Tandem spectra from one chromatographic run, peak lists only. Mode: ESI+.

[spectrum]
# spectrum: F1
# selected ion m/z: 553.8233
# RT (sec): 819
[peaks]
89.0590|0.040
105.0695|1.000
106.0730|0.062
133.0851|0.057
553.8214|0.225

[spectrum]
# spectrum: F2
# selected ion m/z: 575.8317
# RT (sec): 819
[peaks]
89.0599|0.064
105.0697|1.000
106.0734|0.092
301.1409|0.061
575.8335|0.247

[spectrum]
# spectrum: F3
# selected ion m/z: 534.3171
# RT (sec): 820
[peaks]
89.0596|0.067
105.0695|1.000
106.0728|0.079
133.0858|0.054

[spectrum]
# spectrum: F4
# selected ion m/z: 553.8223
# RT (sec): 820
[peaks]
89.0598|0.077
105.0696|1.000
106.0735|0.088
133.0854|0.050
553.8199|0.220

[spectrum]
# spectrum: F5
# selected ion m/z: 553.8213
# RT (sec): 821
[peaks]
89.0598|0.055
105.0696|1.000
106.0732|0.099
553.8213|0.193

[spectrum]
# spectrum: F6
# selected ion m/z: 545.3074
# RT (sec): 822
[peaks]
89.0600|0.050
105.0696|1.000
106.0725|0.112

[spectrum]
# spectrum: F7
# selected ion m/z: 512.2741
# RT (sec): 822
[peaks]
89.0593|0.123
105.0697|1.000
106.0722|0.081
133.0852|0.054
512.2737|0.335

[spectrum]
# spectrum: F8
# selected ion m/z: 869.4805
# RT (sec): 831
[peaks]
331.1736|0.014
866.5267|0.026
869.4791|1.000

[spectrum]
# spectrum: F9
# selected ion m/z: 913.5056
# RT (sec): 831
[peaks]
105.0694|0.023
910.5577|0.025
913.5052|1.000

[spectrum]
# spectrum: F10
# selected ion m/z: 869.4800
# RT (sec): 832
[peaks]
105.0695|0.018
199.0927|0.014
243.1207|0.018
866.5305|0.025
869.4802|1.000

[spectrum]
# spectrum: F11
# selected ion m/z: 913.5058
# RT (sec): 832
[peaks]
105.0702|0.023
910.5555|0.024
913.5065|1.000

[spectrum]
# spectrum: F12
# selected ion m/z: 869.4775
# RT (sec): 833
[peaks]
105.0698|0.025
866.5319|0.024
869.4805|1.000

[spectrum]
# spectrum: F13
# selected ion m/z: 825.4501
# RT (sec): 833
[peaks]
105.0694|0.019
199.0938|0.023
825.4548|1.000

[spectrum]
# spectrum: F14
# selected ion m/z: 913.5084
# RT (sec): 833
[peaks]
89.0607|0.012
105.0692|0.014
910.5576|0.027
913.5066|1.000

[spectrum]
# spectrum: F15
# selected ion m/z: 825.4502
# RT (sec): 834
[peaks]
105.0698|0.030
155.0684|0.015
171.0624|0.018
199.0938|0.031
243.1202|0.016
271.1523|0.018
287.1447|0.021
825.4536|1.000

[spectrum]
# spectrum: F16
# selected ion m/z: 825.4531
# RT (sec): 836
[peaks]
105.0704|0.027
199.0954|0.028
271.1514|0.027
825.4536|1.000

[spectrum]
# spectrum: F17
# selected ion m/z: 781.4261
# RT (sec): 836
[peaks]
111.0405|0.026
155.0678|0.030
171.0637|0.028
199.0938|0.026
243.1215|0.022
781.4278|1.000

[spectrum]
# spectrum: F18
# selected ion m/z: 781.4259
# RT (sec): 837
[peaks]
105.0697|0.023
155.0674|0.045
171.0622|0.033
199.0934|0.034
200.1025|0.028
243.1211|0.047
331.1766|0.031
781.4286|1.000

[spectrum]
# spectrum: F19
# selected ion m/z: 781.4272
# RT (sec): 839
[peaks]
105.0695|0.025
171.0627|0.024
199.0938|0.028
243.1183|0.022
781.4292|1.000

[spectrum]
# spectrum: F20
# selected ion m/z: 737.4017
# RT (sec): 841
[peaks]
127.0365|0.048
155.0679|0.029
156.0747|0.033
171.0628|0.046
199.0927|0.047
215.0881|0.048
287.1475|0.039
737.4009|1.000

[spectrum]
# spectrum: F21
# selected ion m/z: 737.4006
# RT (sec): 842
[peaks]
111.0418|0.041
156.0763|0.036
171.0631|0.049
199.0957|0.061
287.1462|0.040
737.4003|1.000

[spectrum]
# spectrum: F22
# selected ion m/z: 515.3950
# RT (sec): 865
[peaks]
85.1009|0.062
95.0862|0.064
112.0279|1.000
121.0337|0.157
131.0012|0.095
223.0491|0.239
231.1429|0.226
295.1938|0.053
313.2062|0.051
331.2182|0.052
350.2578|0.784
350.7589|0.300
351.2596|0.065
387.2393|0.053
515.3956|0.200

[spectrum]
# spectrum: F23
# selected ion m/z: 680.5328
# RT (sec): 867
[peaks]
112.0281|0.101
115.0872|0.019
121.0335|0.012
223.0493|0.023
231.1431|0.406
232.1467|0.017
240.1486|0.010
350.2585|0.409
350.7604|0.194
351.2609|0.050
353.2668|1.000
354.2706|0.167
387.2421|0.021
515.3966|0.306
515.8979|0.199
516.3997|0.070
516.9000|0.018

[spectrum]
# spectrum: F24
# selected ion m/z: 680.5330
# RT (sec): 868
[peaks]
112.0279|0.104
115.0865|0.038
223.0480|0.021
231.1436|0.408
232.1460|0.018
240.1474|0.014
350.2580|0.453
350.7599|0.196
351.2604|0.050
353.2663|1.000
354.2697|0.181
387.2436|0.021
515.3952|0.338
515.8975|0.188
516.3992|0.066
516.9006|0.023

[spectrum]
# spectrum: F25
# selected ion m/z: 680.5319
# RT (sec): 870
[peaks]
112.0278|0.089
115.0865|0.095
231.1427|0.453
350.2581|0.446
350.7596|0.201
351.2597|0.042
353.2660|1.000
354.2675|0.162
515.3965|0.342
515.8979|0.177
516.3987|0.079

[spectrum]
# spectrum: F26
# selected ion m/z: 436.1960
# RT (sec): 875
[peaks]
81.0700|0.053
93.0694|0.049
95.0847|0.065
97.0639|0.052
107.0855|0.048
121.1005|0.048
135.1165|0.047
167.9931|1.000
168.9949|0.078
169.9893|0.052
251.2001|0.144
436.1967|0.458

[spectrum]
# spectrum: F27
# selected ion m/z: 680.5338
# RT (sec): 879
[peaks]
231.1433|0.099
240.1483|0.013
350.2584|0.545
350.7600|0.236
351.2618|0.054
351.7633|0.011
352.2555|0.012
353.2665|1.000
354.2699|0.186
359.2641|0.017
387.2416|0.020
515.3963|0.271
515.8987|0.162
516.3999|0.052
516.8999|0.016

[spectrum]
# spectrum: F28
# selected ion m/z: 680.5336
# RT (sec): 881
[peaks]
231.1432|0.100
240.1489|0.016
313.2737|0.014
350.2583|0.575
350.7597|0.224
351.2613|0.056
351.7624|0.012
353.2663|1.000
354.2697|0.186
359.2652|0.015
387.2422|0.019
515.3963|0.263
515.8979|0.172
516.3987|0.058
516.9017|0.016

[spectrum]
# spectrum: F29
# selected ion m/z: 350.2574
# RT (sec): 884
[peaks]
85.1003|0.108
95.0853|0.189
109.1002|0.096
112.0282|0.234
131.0014|0.355
149.0118|0.118
231.1432|0.200
239.2372|0.298
295.1929|0.156
313.2054|0.186
313.2734|0.357
331.2154|0.204
331.2825|0.112
350.2568|1.000

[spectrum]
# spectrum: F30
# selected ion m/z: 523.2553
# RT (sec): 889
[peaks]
123.0443|0.140
139.0211|0.123
167.0158|0.370
168.0210|0.083
169.0309|0.048
171.0471|0.339
185.0086|0.038
187.0250|0.106
215.0192|1.000
216.0223|0.100
217.0150|0.055
523.2534|0.332

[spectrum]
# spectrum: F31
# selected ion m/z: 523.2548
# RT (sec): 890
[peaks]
97.0108|0.019
111.0254|0.034
123.0435|0.193
139.0214|0.128
167.0156|0.467
168.0206|0.069
169.0318|0.057
170.0368|0.022
171.0469|0.285
172.0487|0.023
181.0323|0.024
187.0238|0.086
215.0193|1.000
216.0216|0.107
217.0155|0.051
307.2246|0.022
309.2420|0.023
523.2534|0.402

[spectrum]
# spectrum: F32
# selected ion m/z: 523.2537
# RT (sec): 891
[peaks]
111.0261|0.020
123.0439|0.176
124.0484|0.020
139.0213|0.107
167.0160|0.415
168.0213|0.060
169.0135|0.024
169.0308|0.041
170.0392|0.030
171.0476|0.296
172.0497|0.029
181.0316|0.023
187.0245|0.088
215.0192|1.000
216.0225|0.091
217.0167|0.040
307.2285|0.031
523.2532|0.329

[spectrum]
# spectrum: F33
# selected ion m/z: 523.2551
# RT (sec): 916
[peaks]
111.0263|0.038
123.0435|0.201
139.0206|0.139
167.0160|0.445
168.0202|0.070
171.0471|0.296
187.0242|0.112
215.0194|1.000
216.0228|0.084
523.2535|0.455

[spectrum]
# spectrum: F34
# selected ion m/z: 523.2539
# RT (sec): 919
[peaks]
97.0101|0.019
111.0259|0.036
123.0439|0.220
124.0486|0.031
139.0209|0.139
167.0157|0.534
168.0206|0.064
169.0309|0.057
170.0388|0.040
171.0472|0.363
172.0496|0.027
181.0309|0.020
187.0240|0.099
215.0191|1.000
216.0222|0.091
217.0153|0.060
309.2420|0.021
523.2535|0.324

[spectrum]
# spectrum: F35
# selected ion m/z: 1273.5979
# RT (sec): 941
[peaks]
525.1804|0.028
581.2422|0.409
582.2449|0.108
583.2499|0.020
637.3044|1.000
638.3083|0.309
639.3107|0.063
1273.5994|0.620

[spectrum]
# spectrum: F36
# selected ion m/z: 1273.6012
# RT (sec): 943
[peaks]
581.2418|0.373
582.2437|0.103
583.2471|0.021
637.3040|1.000
638.3072|0.329
639.3084|0.046
1273.5997|0.634

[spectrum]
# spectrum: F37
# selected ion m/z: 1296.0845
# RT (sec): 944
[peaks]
637.3030|0.093
638.3090|0.048
659.2864|1.000
659.7869|0.038
660.2905|0.339
661.2944|0.065
677.2985|0.021
975.4589|0.060
977.4344|0.258
977.9376|0.280
978.4388|0.148
978.9391|0.065
979.4423|0.027
1293.0758|0.044
1293.5967|0.067
1294.1029|0.054
1296.0856|0.409

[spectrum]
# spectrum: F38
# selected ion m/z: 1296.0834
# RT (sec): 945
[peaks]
637.3054|0.054
659.2872|1.000
659.7923|0.052
660.2904|0.338
661.2944|0.062
977.4331|0.262
977.9369|0.250
978.4379|0.142
978.9361|0.058
1296.0872|0.334

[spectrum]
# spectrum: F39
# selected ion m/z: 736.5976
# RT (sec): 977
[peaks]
245.1585|0.026
378.2896|0.262
378.7905|0.123
379.2930|0.034
381.2976|1.000
382.3017|0.181
383.3028|0.013
557.4426|0.144
557.9445|0.108
558.4462|0.035
558.9489|0.013

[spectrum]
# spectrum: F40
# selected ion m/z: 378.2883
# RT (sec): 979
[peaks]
81.0695|0.088
85.1006|0.097
95.0851|0.120
112.0286|0.196
131.0015|0.242
267.2683|0.215
323.2261|0.145
341.2353|0.145
341.3055|0.210
359.2468|0.122
378.2898|1.000

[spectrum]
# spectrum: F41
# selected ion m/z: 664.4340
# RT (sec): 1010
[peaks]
89.0592|0.046
133.0857|0.059
661.9611|0.138
662.4595|0.117
664.4363|1.000

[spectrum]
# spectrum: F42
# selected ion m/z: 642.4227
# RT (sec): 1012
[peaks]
89.0598|0.064
133.0853|0.033
639.9465|0.151
640.4501|0.107
642.4254|1.000

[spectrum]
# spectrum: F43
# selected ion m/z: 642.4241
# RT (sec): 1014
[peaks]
89.0604|0.043
133.0855|0.053
639.9467|0.122
640.4473|0.101
642.4233|1.000

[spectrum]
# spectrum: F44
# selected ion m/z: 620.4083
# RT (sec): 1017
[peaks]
89.0595|0.056
133.0858|0.054
617.9302|0.105
618.4343|0.137
620.4095|1.000

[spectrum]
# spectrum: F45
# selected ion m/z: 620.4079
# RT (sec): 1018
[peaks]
89.0593|0.065
133.0859|0.060
144.0771|0.038
617.9315|0.095
618.4349|0.138
620.4108|1.000

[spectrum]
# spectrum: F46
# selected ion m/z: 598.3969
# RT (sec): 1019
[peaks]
89.0601|0.057
133.0856|0.041
177.1123|0.034
595.9208|0.056
596.4232|0.106
598.3973|1.000

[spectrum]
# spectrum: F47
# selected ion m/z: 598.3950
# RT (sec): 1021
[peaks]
89.0594|0.052
133.0857|0.041
595.9185|0.070
596.4199|0.112
598.3973|1.000

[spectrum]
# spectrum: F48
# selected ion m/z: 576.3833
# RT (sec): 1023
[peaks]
89.0596|0.072
133.0860|0.050
177.1111|0.038
574.4067|0.115
576.3834|1.000

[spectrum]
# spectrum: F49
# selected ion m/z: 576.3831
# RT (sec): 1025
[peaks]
89.0597|0.044
133.0851|0.043
574.4066|0.094
576.3830|1.000

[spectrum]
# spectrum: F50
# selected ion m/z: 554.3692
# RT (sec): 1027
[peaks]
89.0594|0.067
133.0860|0.080
554.3703|1.000

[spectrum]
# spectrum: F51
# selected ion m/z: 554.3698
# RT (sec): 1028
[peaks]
89.0600|0.040
133.0857|0.042
552.3937|0.063
554.3699|1.000

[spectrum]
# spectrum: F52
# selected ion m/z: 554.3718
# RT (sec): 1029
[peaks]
133.0853|0.055
552.3948|0.052
554.3696|1.000

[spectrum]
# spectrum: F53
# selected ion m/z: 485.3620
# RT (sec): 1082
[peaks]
119.0842|0.051
137.0961|0.060
149.1329|0.042
177.1269|1.000
178.1299|0.118
485.3643|0.115

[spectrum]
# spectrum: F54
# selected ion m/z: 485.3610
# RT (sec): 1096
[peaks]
119.0849|0.037
135.0800|0.019
137.0955|0.080
149.1331|0.028
161.0952|0.030
177.1273|1.000
178.1304|0.120
485.3612|0.142

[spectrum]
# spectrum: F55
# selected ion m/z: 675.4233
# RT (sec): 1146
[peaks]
340.3574|0.042
675.4232|1.000

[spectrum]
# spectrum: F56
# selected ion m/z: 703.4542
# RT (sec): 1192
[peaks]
563.5009|0.036
703.4549|1.000

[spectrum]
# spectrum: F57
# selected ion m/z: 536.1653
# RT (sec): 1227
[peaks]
73.0467|0.375
147.0658|0.391
149.0451|0.564
167.0554|0.166
221.0856|0.147
225.0435|0.126
239.0957|0.101
281.0516|0.822
282.0529|0.218
283.0477|0.098
299.0623|1.000
300.0636|0.223
326.9664|0.131
344.9772|0.164
503.1080|0.361
504.1095|0.146
519.1399|0.247
536.1647|0.186

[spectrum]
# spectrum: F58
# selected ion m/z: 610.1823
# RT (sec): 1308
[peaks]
73.0464|0.834
147.0650|0.327
149.0439|0.389
167.0550|0.098
221.0842|0.429
222.0864|0.091
239.0948|0.394
266.9992|0.323
281.0513|0.336
285.0092|0.453
286.0094|0.082
299.0613|0.417
355.0699|1.000
356.0706|0.274
357.0660|0.129
400.9859|0.112
418.9955|0.117
610.1821|0.727

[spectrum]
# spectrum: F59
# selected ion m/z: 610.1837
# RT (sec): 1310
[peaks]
73.0465|1.000
147.0654|0.376
149.0446|0.411
167.0546|0.125
221.0841|0.541
222.0840|0.096
239.0945|0.410
266.9986|0.412
281.0508|0.324
285.0096|0.493
286.0101|0.127
299.0620|0.377
355.0695|0.908
356.0705|0.263
357.0687|0.103
400.9837|0.139
418.9954|0.088
610.1822|0.594

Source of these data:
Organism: Burkholderia cenocepacia
MS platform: impact II
Extract: C18 SPE
Medium: M9 minimal medium
Strain: K56-2
Genotype: hmgA mutant (pyomelanin-producing)
Method: positive mode, impact II
Dataset: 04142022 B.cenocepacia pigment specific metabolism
